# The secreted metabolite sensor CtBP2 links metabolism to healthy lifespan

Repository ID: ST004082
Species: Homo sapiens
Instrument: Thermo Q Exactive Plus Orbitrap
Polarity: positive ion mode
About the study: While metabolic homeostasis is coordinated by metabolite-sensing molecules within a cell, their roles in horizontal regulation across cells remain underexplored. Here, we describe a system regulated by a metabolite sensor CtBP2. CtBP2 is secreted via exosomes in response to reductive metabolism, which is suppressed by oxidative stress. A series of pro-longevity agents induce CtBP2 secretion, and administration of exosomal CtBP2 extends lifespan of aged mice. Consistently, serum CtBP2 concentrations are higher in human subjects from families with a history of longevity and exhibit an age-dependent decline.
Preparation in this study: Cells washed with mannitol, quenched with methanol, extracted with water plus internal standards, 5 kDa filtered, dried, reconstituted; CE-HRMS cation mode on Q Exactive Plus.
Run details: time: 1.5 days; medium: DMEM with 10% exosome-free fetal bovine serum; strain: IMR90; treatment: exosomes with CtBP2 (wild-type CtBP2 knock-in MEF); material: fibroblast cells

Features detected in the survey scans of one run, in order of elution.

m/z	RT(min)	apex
389.122	17.33	5.1e4
202.059	17.33	3.4e4
419.084	17.33	2.6e4
278.008	17.33	1.5e4
100.076	17.33	1.3e4
418.076	17.34	4.7e4
302.085	17.34	4.0e4
219.187	17.34	3.8e4
183.056	17.34	3.0e4
667.086	17.34	2.4e4
237.196	17.34	2.2e4
303.082	17.34	1.9e4
376.650	17.34	1.9e4
142.068	17.34	1.9e4
624.032	17.34	1.8e4
414.081	17.34	1.6e4
228.107	17.34	1.3e4
430.076	17.34	1.1e4
126.022	17.35	5.8e4
183.076	17.35	4.6e4
391.126	17.35	3.2e4
300.087	17.35	2.9e4
365.137	17.35	2.6e4
194.071	17.35	2.1e4
546.202	17.35	1.4e4
216.107	17.35	1.3e4
212.112	17.36	7.7e4
145.097	17.36	2.8e4
74.060	17.36	2.2e4
354.284	17.37	5.6e4
214.128	17.37	2.8e4
66.063	17.37	2.5e4
202.117	17.37	2.0e4
171.149	17.37	1.4e4
183.115	17.37	1.4e5
365.246	17.37	9.5e4
91.039	17.37	5.2e4
183.055	17.37	4.8e4
384.639	17.37	4.8e4
243.118	17.37	3.8e4
365.078	17.37	3.1e4
365.118	17.37	2.6e4
666.132	17.37	1.8e4
130.058	17.38	1.1e5
81.033	17.38	1.1e5
228.144	17.38	6.1e4
71.049	17.38	3.1e4
382.315	17.38	2.6e4
336.592	17.38	2.5e4
159.112	17.38	1.3e4
483.164	17.39	5.2e4
183.071	17.39	4.5e4
389.110	17.39	4.0e4
365.208	17.39	3.2e4
117.054	17.40	1.1e5
301.586	17.40	6.0e4
184.085	17.40	3.9e4
129.049	17.40	1.2e4
73.028	17.41	6.1e4
369.174	17.41	3.1e4
67.569	17.41	2.7e4
183.139	17.41	2.4e4
349.915	17.42	9.5e4
201.116	17.42	6.9e4
61.027	17.42	5.5e4
490.179	17.42	5.1e4
394.122	17.42	4.2e4
163.132	17.42	4.2e4
365.124	17.42	3.6e4
131.059	17.42	3.5e4
433.115	17.42	3.2e4
177.622	17.43	8.5e4
73.028	17.43	7.9e4
381.433	17.43	7.5e4
345.138	17.43	4.5e4
71.049	17.43	1.4e4
267.179	17.43	1.1e4
457.276	17.44	6.5e4
129.051	17.44	3.3e4
148.062	17.44	3.0e4
365.243	17.44	1.3e5
365.137	17.44	1.2e5
310.096	17.44	8.0e4
365.393	17.44	6.8e4
223.153	17.44	6.6e4
365.913	17.44	4.6e4
103.039	17.45	5.9e4
69.032	17.45	5.9e4
91.039	17.45	5.9e4
62.752	17.45	5.3e4
69.033	17.45	3.8e4
349.917	17.46	1.1e5
258.118	17.46	4.9e4
70.037	17.46	4.8e4
176.063	17.46	3.9e4
62.752	17.46	3.3e4
338.261	17.46	1.3e4
381.430	17.47	1.0e5
159.065	17.47	7.7e4
365.131	17.47	5.6e4
96.936	17.47	3.7e4
166.076	17.48	2.8e4
148.064	17.48	2.0e4
366.179	17.49	9.0e4
73.028	17.49	7.3e4
337.258	17.50	1.3e5
73.028	17.50	9.8e4
91.290	17.50	7.6e4
364.939	17.50	5.1e4
366.511	17.50	1.7e4
147.060	17.50	1.4e5
103.039	17.50	6.3e4
364.936	17.50	6.1e4
183.564	17.51	3.3e4
167.091	17.51	3.2e4
73.027	17.51	2.2e4
207.159	17.51	1.6e4
103.075	17.52	2.0e4
177.622	17.53	1.1e5
87.042	17.53	1.4e4
161.096	17.54	4.7e4
201.111	17.54	4.3e4
163.075	17.54	3.6e4
67.569	17.54	2.0e4
183.431	17.54	1.3e4
81.033	17.55	1.4e5
183.107	17.55	5.4e4
71.049	17.55	4.5e4
182.820	17.55	4.5e4
86.032	17.55	4.0e4
167.080	17.56	1.2e5
183.352	17.56	7.1e4
147.060	17.56	5.3e4
349.169	17.56	4.9e4
163.133	17.56	3.5e4
182.611	17.56	3.2e4
365.247	17.56	1.4e5
365.084	17.56	1.3e5
365.192	17.56	6.1e4
365.078	17.56	6.1e4
183.064	17.56	4.3e4
91.039	17.59	5.3e4
165.080	17.59	3.9e4
423.601	17.60	1.4e5
183.167	17.60	1.0e5
188.806	17.60	8.8e4
299.148	17.60	7.0e4
103.039	17.60	6.6e4
256.175	17.60	1.8e4
101.060	17.61	6.5e4
365.390	17.61	5.5e4
184.092	17.62	1.1e5
664.115	17.62	9.1e4
165.079	17.62	7.7e4
365.141	17.63	1.1e5
365.190	17.63	9.0e4
96.936	17.63	3.4e4
177.623	17.63	1.0e5
81.033	17.63	1.0e5
285.110	17.63	8.6e4
91.039	17.63	6.7e4
194.071	17.63	3.7e4
71.049	17.63	3.7e4
167.080	17.64	1.2e5
188.805	17.64	1.0e5
365.087	17.64	6.7e4
73.028	17.64	6.4e4
345.138	17.64	5.5e4
366.183	17.64	3.8e4
364.415	17.64	3.1e4
88.047	17.64	1.6e4
456.125	17.65	1.1e5
183.097	17.65	9.9e4
365.197	17.65	7.3e4
363.148	17.66	5.7e4
147.061	17.67	7.3e4
280.057	17.67	6.1e4
201.112	17.67	1.7e4
243.107	17.68	1.4e5
220.081	17.68	6.4e4
483.163	17.68	6.3e4
74.096	17.68	3.8e4
70.037	17.68	3.3e4
527.217	17.68	3.2e4
369.174	17.68	3.1e4
148.063	17.68	1.6e4
243.118	17.69	2.7e4
86.032	17.69	2.6e4
67.569	17.69	2.6e4
96.936	17.69	1.7e4
228.144	17.69	1.4e5
183.058	17.69	7.0e4
349.918	17.69	6.2e4
61.028	17.69	5.8e4
212.112	17.70	6.7e4
389.110	17.70	6.5e4
286.109	17.70	2.5e4
376.650	17.72	6.3e4
258.073	17.72	6.3e4
265.175	17.72	4.8e4
214.128	17.72	4.1e4
394.122	17.72	2.3e4
210.097	17.72	2.2e4
452.321	17.72	2.1e4
384.138	17.73	1.3e5
392.626	17.73	1.1e5
252.068	17.73	4.5e4
439.228	17.73	4.5e4
88.112	17.73	3.6e4
88.047	17.73	1.4e4
244.139	17.73	1.4e4
177.623	17.74	2.4e4
351.186	17.74	2.2e4
395.086	17.74	2.0e4
242.099	17.74	1.5e4
461.209	17.74	1.2e4
667.086	17.75	5.8e4
167.081	17.75	2.5e4
483.665	17.75	2.4e4
115.039	17.75	1.9e4
283.068	17.75	1.9e4
303.083	17.75	1.8e4
202.117	17.75	1.8e4
228.107	17.75	1.7e4
391.626	17.75	1.6e4
90.055	17.75	1.5e4
201.111	17.75	1.4e4
376.149	17.76	1.2e5
293.099	17.76	9.4e4
389.122	17.76	6.8e4
424.178	17.76	3.6e4
251.061	17.76	3.1e4
300.087	17.76	2.2e4
69.113	17.76	2.1e4
653.070	17.76	2.1e4
377.147	17.76	2.0e4
165.079	17.76	1.9e4
430.076	17.76	1.7e4
385.140	17.76	1.5e4
194.048	17.76	5.0e4
285.611	17.76	4.4e4
183.116	17.76	3.1e4
258.118	17.76	2.0e4
118.086	17.77	1.2e5
137.059	17.77	1.9e4
141.091	17.77	1.5e4
242.123	17.77	1.3e4
183.101	17.77	1.2e4
418.076	17.78	4.3e4
201.112	17.78	1.8e4
85.028	17.79	8.4e4
194.071	17.79	5.4e4
183.059	17.79	1.4e4
389.150	17.79	1.3e4
207.544	17.79	1.1e4
419.084	17.80	4.8e4
267.038	17.80	2.5e4
414.081	17.80	1.9e4
210.547	17.80	1.7e4
258.110	17.82	2.6e4
312.128	17.82	1.3e4
512.138	17.82	1.1e4
99.044	17.82	1.1e5
183.057	17.82	3.4e4
211.046	17.82	2.4e4
183.114	17.83	3.1e4
118.086	17.84	1.2e5
166.079	17.85	8.8e4
365.156	17.86	2.8e4
207.544	17.86	1.2e4
118.086	17.87	1.3e5
253.049	17.87	2.0e4
282.003	17.87	1.5e4
169.085	17.87	1.2e4
85.028	17.88	4.0e4
61.028	17.88	3.4e4
101.023	17.88	2.9e4
87.080	17.89	4.0e4
183.115	17.89	2.2e4
183.058	17.89	1.3e4
85.028	17.91	4.4e4
99.044	17.94	6.1e4
183.058	17.95	1.4e4
91.039	17.96	5.9e4
69.113	17.96	3.4e4
181.987	17.96	1.7e4
659.984	17.97	7.0e4
419.084	17.97	6.8e4
202.059	17.97	5.6e4
278.008	17.97	3.4e4
132.958	17.97	3.3e4
168.979	17.97	2.9e4
210.547	17.97	2.5e4
223.040	17.97	2.2e4
119.019	17.97	1.8e4
137.029	17.97	1.6e4
136.953	17.97	1.4e4
152.969	17.97	1.4e4
84.960	17.97	1.4e4
104.963	17.97	1.2e4
122.974	17.97	1.2e4
281.015	17.97	1.2e4
69.033	17.99	3.9e4
183.082	18.01	3.3e4
69.113	18.03	4.0e4
118.086	18.04	1.3e5
163.060	18.04	2.4e4
113.059	18.04	1.7e4
169.086	18.04	1.1e4
201.052	18.05	4.1e4
234.990	18.06	1.4e5
327.036	18.06	9.4e4
190.963	18.06	3.6e4
280.995	18.06	3.4e4
417.068	18.06	3.2e4
324.013	18.06	2.7e4
164.022	18.06	1.7e4
326.029	18.06	1.6e4
92.042	18.06	1.3e4
165.041	18.06	1.3e4
251.992	18.06	1.1e4
127.039	18.07	1.5e4
198.097	18.07	1.4e4
295.087	18.07	1.3e4
90.055	18.08	5.3e4
154.047	18.08	2.9e4
194.081	18.08	1.9e4
170.021	18.08	1.4e4
221.050	18.08	1.2e4
203.052	18.08	2.9e4
297.075	18.08	1.9e4
145.049	18.08	1.3e4
157.086	18.08	1.1e4
325.021	18.09	1.5e5
309.049	18.09	3.9e4
293.071	18.09	3.4e4
327.021	18.09	2.8e4
108.065	18.09	2.7e4
220.118	18.09	2.3e4
123.065	18.09	1.9e4
295.060	18.09	1.8e4
236.990	18.09	1.8e4
114.055	18.09	1.3e4
63.044	18.09	1.3e4
314.144	18.09	1.3e4
147.076	18.09	1.2e4
147.039	18.09	1.2e4
69.113	18.10	3.5e4
329.017	18.10	1.2e4
155.028	18.11	5.8e4
265.023	18.11	1.4e4
204.123	18.12	7.6e4
109.049	18.12	1.7e4
447.171	18.12	1.2e4
208.974	18.14	5.5e4
237.028	18.14	1.3e4
128.995	18.14	1.2e4
193.002	18.14	1.6e4
69.033	18.14	1.5e4
177.024	18.14	1.3e4
205.082	18.15	2.8e4
276.118	18.15	1.3e4
192.068	18.18	8.4e4
644.010	18.18	1.3e4
61.028	18.19	2.6e4
189.087	18.20	2.9e4
319.113	18.20	1.7e4
175.071	18.20	2.2e4
190.107	18.22	3.4e4
115.039	18.22	1.9e4
162.076	18.23	5.4e4
401.126	18.23	1.6e4
165.075	18.24	1.1e5
61.028	18.24	2.5e4
85.028	18.24	2.1e4
214.092	18.25	2.7e4
133.049	18.25	1.2e4
179.055	18.26	9.1e4
131.034	18.26	7.0e4
149.044	18.26	1.8e4
132.958	18.27	3.9e4
283.010	18.27	3.0e4
214.092	18.27	2.1e4
141.091	18.27	1.3e4
118.086	18.28	1.3e5
190.071	18.29	7.5e4
164.055	18.30	1.2e4
165.075	18.33	9.5e4
137.029	18.33	2.0e4
257.053	18.34	1.5e4
141.091	18.34	1.4e4
306.093	18.34	1.2e4
119.034	18.35	3.5e4
423.158	18.35	2.3e4
137.044	18.35	2.2e4
350.166	18.35	1.3e4
208.063	18.37	3.5e4
130.050	18.37	3.2e4
255.064	18.37	1.8e4
241.079	18.37	1.4e4
